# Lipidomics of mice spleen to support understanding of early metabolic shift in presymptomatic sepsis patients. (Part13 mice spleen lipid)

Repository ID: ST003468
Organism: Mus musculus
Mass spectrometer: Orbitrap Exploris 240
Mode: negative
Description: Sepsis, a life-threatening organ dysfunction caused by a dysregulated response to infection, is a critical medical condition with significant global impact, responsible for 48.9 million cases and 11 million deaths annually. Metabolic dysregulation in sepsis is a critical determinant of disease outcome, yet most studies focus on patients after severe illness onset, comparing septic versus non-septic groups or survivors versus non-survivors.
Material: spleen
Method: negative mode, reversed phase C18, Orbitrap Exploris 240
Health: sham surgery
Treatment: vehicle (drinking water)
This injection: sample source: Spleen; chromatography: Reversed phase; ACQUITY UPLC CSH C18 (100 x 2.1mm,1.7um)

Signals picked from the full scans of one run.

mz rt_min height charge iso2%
816.021 2.27 3.2e5 1 42
645.947 2.27 2.3e5 1 98
651.105 2.28 1.0e6 - -
256.955 2.28 5.8e5 - -
787.066 2.28 5.3e5 1 59
805.993 2.28 5.0e5 1 91
682.034 2.28 3.4e5 - -
215.868 2.28 2.4e5 - -
299.002 2.28 2.3e5 - -
255.822 2.28 1.5e5 - -
573.090 2.28 1.3e5 - -
261.892 2.28 1.3e5 - -
653.079 2.29 9.2e5 1 33
672.005 2.29 7.8e5 1 63
210.950 2.29 7.0e5 - -
219.845 2.29 6.1e5 - -
221.842 2.29 3.9e5 - -
207.837 2.29 3.0e5 - -
661.976 2.29 2.7e5 1 108
683.057 2.29 1.9e5 1 37
795.964 2.29 1.7e5 1 105
217.866 2.29 1.6e5 - -
229.920 2.29 1.4e5 - -
257.819 2.29 1.4e5 - -
229.874 2.29 1.4e5 - -
660.001 2.30 2.1e5 1 -
583.986 2.34 7.9e5 1 -
594.014 2.34 7.8e5 1 -
464.314 2.34 7.3e5 - -
525.112 2.34 6.9e5 - -
553.009 2.34 2.9e5 - -
657.021 2.34 2.7e5 - -
620.092 2.34 2.4e5 - -
608.987 2.35 1.1e6 1 54
549.089 2.35 1.1e6 1 55
417.071 2.35 5.8e5 1 -
645.991 2.35 5.7e5 - -
591.137 2.35 4.8e5 1 -
619.016 2.35 4.5e5 1 44
647.990 2.35 4.3e5 1 -
526.109 2.35 4.0e5 - -
544.039 2.35 4.0e5 1 -
593.097 2.35 3.0e5 - -
570.846 2.35 2.8e5 - -
625.952 2.35 2.7e5 - -
561.039 2.35 2.5e5 - -
227.491 2.35 2.4e5 - -
234.761 2.35 1.8e5 - -
310.870 2.35 1.6e5 - -
321.904 2.35 1.3e5 - -
389.076 2.36 9.9e5 1 23
1012.127 2.36 5.7e5 1 92
627.067 2.36 5.4e5 1 43
203.074 2.36 5.1e5 - -
663.996 2.36 4.5e5 - -
621.957 2.36 4.3e5 - -
610.062 2.36 3.6e5 1 69
645.073 2.36 3.5e5 - -
201.071 2.36 3.5e5 - -
371.066 2.36 3.4e5 - -
551.147 2.36 3.3e5 - -
622.958 2.36 2.9e5 - -
624.954 2.36 2.8e5 - -
310.931 2.36 2.7e5 - -
445.084 2.36 2.7e5 - -
594.098 2.36 2.3e5 - -
365.884 2.36 2.0e5 - -
524.111 2.37 1.1e6 - -
533.117 2.37 7.9e5 1 38
656.021 2.37 4.7e5 - -
646.992 2.37 4.3e5 - -
551.011 2.37 3.6e5 - -
227.496 2.37 2.7e5 - -
621.091 2.37 2.6e5 - -
255.770 2.37 1.7e5 - -
811.319 2.38 6.6e5 1 31
442.072 2.39 2.6e5 - -
1023.157 2.40 3.0e5 1 -
440.074 2.40 2.5e5 - -
734.095 2.40 1.8e5 - -
717.105 2.41 9.0e5 1 50
652.044 2.41 4.3e5 1 24
707.076 2.41 3.5e5 - -
709.074 2.41 2.8e5 - -
708.077 2.41 2.5e5 - -
656.066 2.41 2.2e5 1 60
816.021 2.41 1.4e5 1 -
683.057 2.41 1.4e5 - -
787.065 2.42 7.4e5 1 46
595.095 2.42 6.0e5 - -
785.092 2.42 5.9e5 1 -
623.954 2.42 4.9e5 - -
797.961 2.42 4.8e5 1 55
805.992 2.42 4.8e5 1 74
635.981 2.42 4.4e5 1 24
795.963 2.42 4.3e5 1 -
596.095 2.42 3.8e5 1 -
680.057 2.42 3.6e5 1 33
654.992 2.42 1.5e5 - -
629.989 2.42 1.5e5 - -
